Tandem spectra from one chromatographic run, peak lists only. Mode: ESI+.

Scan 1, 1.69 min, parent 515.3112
515.3121|999 513.6655|25 485.7794|81 478.3282|177 478.2546|53 475.2138|15 449.1889|18 431.1830|49 419.2562|12 419.1906|24 376.0161|5 316.9624|9 313.2726|52 295.1908|7 293.1719|6 286.9410|17 260.9292|6 240.0986|16 236.9865|5 192.9601|8 184.0807|16 163.0172|9 162.9474|27 136.9298|6 118.9200|11 104.1074|91 86.0999|13

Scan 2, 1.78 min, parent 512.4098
512.4167|887 496.3371|40 495.3990|999 494.3538|57 477.3938|347 470.1789|95 459.4112|21 459.3815|129 452.2488|37 452.1689|145 451.1765|65 441.3705|178 431.3855|53 417.3756|49 405.3615|25 393.3734|42 329.3031|24 327.2012|133 317.2488|40 301.2752|46 283.1723|25 221.1414|47 186.0777|163 185.0766|262 184.0731|449 177.1111|50 163.1479|26 161.1330|23 147.1172|21 133.0863|86 125.0007|22 119.0873|21 104.1064|22 89.0587|67 86.0956|28

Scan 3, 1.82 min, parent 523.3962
521.6824|35 505.3471|506 446.2736|26 340.2931|59 258.1095|24 185.0762|278 184.0732|999 125.0000|77 105.1102|60 104.1075|233 86.0970|50

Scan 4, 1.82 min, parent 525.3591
525.3640|999 522.3412|15 508.2517|14 507.3611|65 505.3446|29 340.2942|8 187.0792|15 186.0772|71 185.0750|73 184.0725|133 167.0620|8 124.9984|13 107.1141|7 106.1158|12 105.1107|7 104.1084|42 86.0977|25

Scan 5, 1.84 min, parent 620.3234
620.3233|999 603.3057|9 603.2706|94 602.2639|14 561.2181|63 560.3711|7 560.2975|139 560.1968|14 522.3532|11 505.1458|8 504.3647|9 504.2767|93 501.2250|31 475.2062|28 463.2136|6 457.1989|44 445.1990|26 355.0602|10 354.0530|10 321.2104|24 319.1963|6 309.0914|13 308.0904|13 282.0397|9 240.0987|5 236.9853|10 184.0736|130 180.9528|6 162.9419|8 104.1080|49 88.1118|6

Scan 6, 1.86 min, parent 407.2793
390.1202|41 389.0596|47 349.1707|56 347.2242|89 347.1879|999 319.2000|43 304.9178|42 298.0891|41 298.0783|93 287.0818|71 281.0482|100 279.1574|100 225.0421|36 224.0626|143 223.0690|36 208.0466|34 208.0328|137 207.0269|51 179.0831|32 167.0331|177 149.0240|429 71.0890|40 69.0708|30

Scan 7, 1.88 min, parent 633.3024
633.2986|39 616.2810|337 560.2151|999 504.1550|48 354.0506|531 308.0902|185 290.0798|46 165.0286|32 161.9945|30

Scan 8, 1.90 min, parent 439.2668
379.2167|168 337.2040|233 319.1944|999 305.1775|29 263.1292|41 207.1024|23 135.0798|31 133.0637|24

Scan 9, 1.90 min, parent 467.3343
467.3348|60 450.3524|999 432.3549|617 407.2050|224 404.3725|84 333.1554|202 332.1556|202 249.1362|175 235.1450|42 119.0825|242

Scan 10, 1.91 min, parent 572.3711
572.3663|999 570.5415|9 555.4195|7 554.3744|19 554.3550|52 513.2812|46 512.2864|8 432.2628|6 431.7664|7 295.2241|18 184.0722|140 171.0983|8 146.9822|12 124.9981|6 104.1078|32

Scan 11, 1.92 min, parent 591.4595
591.4570|999 574.4520|58 574.3917|29 574.2184|25 573.4563|123 573.3310|19 556.4424|18 549.3450|18 545.4395|12 533.3317|12 531.3698|6 531.3369|44 531.3129|12 531.2917|18 513.3171|6 505.3654|23 505.3083|23 471.3533|11 471.3226|28 471.2307|11 471.2123|11 463.3430|37 436.1667|47 435.1602|11 387.3300|10 355.1682|10 319.1911|14 289.2486|9 289.2042|13 228.9994|31 203.0799|52 184.0800|23 163.1090|10 133.0821|15 104.1017|8 59.0655|30

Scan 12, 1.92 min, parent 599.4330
599.4340|557 337.2046|271 319.1942|999

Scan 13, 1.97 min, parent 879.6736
599.4314|999 599.3569|20 599.2601|20 389.2717|63 337.2038|131 319.1952|620 104.1083|23

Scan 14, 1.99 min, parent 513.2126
513.2160|323 510.3499|38 494.3550|52 457.1513|999 393.1909|41 186.0771|55 185.0741|40 184.0745|118 104.1069|28

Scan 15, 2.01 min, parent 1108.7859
828.5428|999 533.3468|21 532.3406|101 516.3668|117 510.3677|21

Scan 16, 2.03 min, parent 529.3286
529.3289|999 527.6595|16 499.7903|68 492.3465|127 492.2674|43 490.7827|7 489.2266|28 485.1896|7 470.2892|11 463.1956|18 445.2030|17 366.1935|10 346.9538|9 327.2888|31 309.2082|20 286.9539|6 180.9595|7 162.9470|15 104.1350|5 104.1081|113 86.0984|17

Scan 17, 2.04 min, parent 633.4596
633.4645|783 616.3154|22 616.2820|225 616.2597|23 615.4590|28 573.1807|27 560.2180|999 504.1688|48 503.2294|31 395.1744|22 354.0499|230 353.2240|44 335.2650|20 308.0905|145

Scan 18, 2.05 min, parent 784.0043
784.0014|999 781.4632|12 766.6387|19 724.4542|8 615.4345|14 567.2157|13 532.3349|6 529.3275|116 524.3708|6 515.3672|16 511.3550|12 510.3532|7 492.3364|34 455.3787|15 184.0725|15 104.1068|60

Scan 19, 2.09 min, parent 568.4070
568.4062|171 551.4352|22 533.4603|26 515.4283|37 510.3533|999 492.3455|58 184.0725|152 104.1069|33

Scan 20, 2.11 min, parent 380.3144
380.3158|999 363.3313|25 363.3016|76 363.2333|15 363.2104|8 362.3024|45 345.2597|41 338.2061|54 337.2124|12 337.1440|10 327.1567|8 324.2599|14 320.1965|235 319.1927|28 291.1873|17 283.1814|14 279.0929|11 259.9705|12 251.0838|37 251.0487|29 250.1042|9 233.0789|26 219.0683|11 215.9550|15 214.9545|27 195.1241|53 174.1492|114 156.1377|40 150.0284|18 149.0245|42 133.0847|12 127.1104|20 116.1071|9 102.1272|24 98.0942|12 89.0592|8

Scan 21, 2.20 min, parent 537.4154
520.4049|999 520.2897|133 520.1980|88 519.4740|88 519.4129|177 519.3633|951 501.3797|217 496.2293|86 458.1718|62 457.1655|207 440.1758|122 439.1572|61 417.1688|218 417.1585|238 403.2086|409 355.2220|73 313.1944|137 297.2405|50 287.1539|33 282.0433|65 281.0570|179 279.2239|194 269.1371|64 250.1658|31 238.1687|60 237.1662|378 236.1496|60 235.1530|119 185.0803|106 184.0715|737 171.1116|51 161.1344|25 135.0596|90 104.1057|96

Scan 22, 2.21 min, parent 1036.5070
1036.5072|309 548.3006|415 547.2720|20 531.2736|999 411.1800|29 397.2003|57 119.0860|37

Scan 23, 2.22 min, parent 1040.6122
1022.5568|33 980.6516|107 980.4969|53 963.2872|32 920.6438|38 920.5828|31 920.4703|31 878.5890|30 860.5887|273 802.3905|29 801.4045|29 784.4191|345 784.3898|114 784.3729|48 783.4029|92 728.3676|31 728.3455|46 727.3370|37 664.3687|79 554.2545|123 552.3193|40 551.3089|51 549.2954|48 548.3101|48 547.3373|32 546.3604|159 535.2847|110 534.2841|166 533.2784|157 532.2695|60 531.2845|31 510.3535|999 508.7285|31 508.3815|79 492.3413|60 184.0700|66

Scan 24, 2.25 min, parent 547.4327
547.4399|44 488.2830|999 487.2829|224 342.3085|408 341.3042|110 147.9844|22 146.9820|285 86.0972|23 59.0630|144

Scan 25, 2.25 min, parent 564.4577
547.4380|999 547.3234|84 547.2851|35 547.2633|102 546.2598|36 529.4265|879 511.4116|354 505.2655|58 505.2426|46 504.2834|35 504.2034|104 504.1731|46 503.2175|46 493.4074|229 486.1648|45 468.1643|134 462.1267|141 444.1345|33 444.1098|179 436.2420|199 433.3430|148 433.3286|320 415.3224|229 397.3400|56 397.3088|308 395.2998|82 379.2948|90 342.3051|48 305.2412|45 291.2339|86 284.1958|59 251.1332|49 239.1817|36 133.0887|47 119.0832|102 76.0757|40

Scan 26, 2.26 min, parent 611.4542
611.4540|220 594.4830|46 576.4733|60 569.4438|148 558.4510|27 551.4323|939 373.2243|32 355.2167|87 331.2176|48 313.2054|475 295.1943|999

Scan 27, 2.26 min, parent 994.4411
994.4281|428 934.6138|552 865.9595|133 738.2814|123 737.9076|245 506.2550|407 489.2165|999 433.1606|282 104.1119|46

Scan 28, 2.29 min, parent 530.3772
530.3787|999 471.3053|369 427.2779|8 365.3233|14 347.3137|63 341.3060|155 274.2760|9 131.0082|10

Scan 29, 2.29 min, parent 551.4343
551.4350|513 534.2881|304 431.1688|40 341.3082|28 331.2127|27 313.2068|353 310.1385|42 309.1364|21 298.1367|28 297.1314|35 295.1947|999 238.1693|97 237.1639|87 133.0652|42 120.0888|60 119.0872|108

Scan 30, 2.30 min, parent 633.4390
633.4395|999 617.4515|13 615.4404|40 591.4238|42 573.4170|189 573.1337|22 513.3591|12 513.2062|55 513.1305|16 471.2092|27 471.1944|42 453.2044|8 453.1796|115 427.1574|7 377.1994|57 355.2107|37 353.2216|7 353.1956|14 335.1206|13 299.2532|9 299.1421|22 103.0878|13

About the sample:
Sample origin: Homo sapiens
Run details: clinical group: metabolic syndrome; time: visit 4; material: plasma
Project: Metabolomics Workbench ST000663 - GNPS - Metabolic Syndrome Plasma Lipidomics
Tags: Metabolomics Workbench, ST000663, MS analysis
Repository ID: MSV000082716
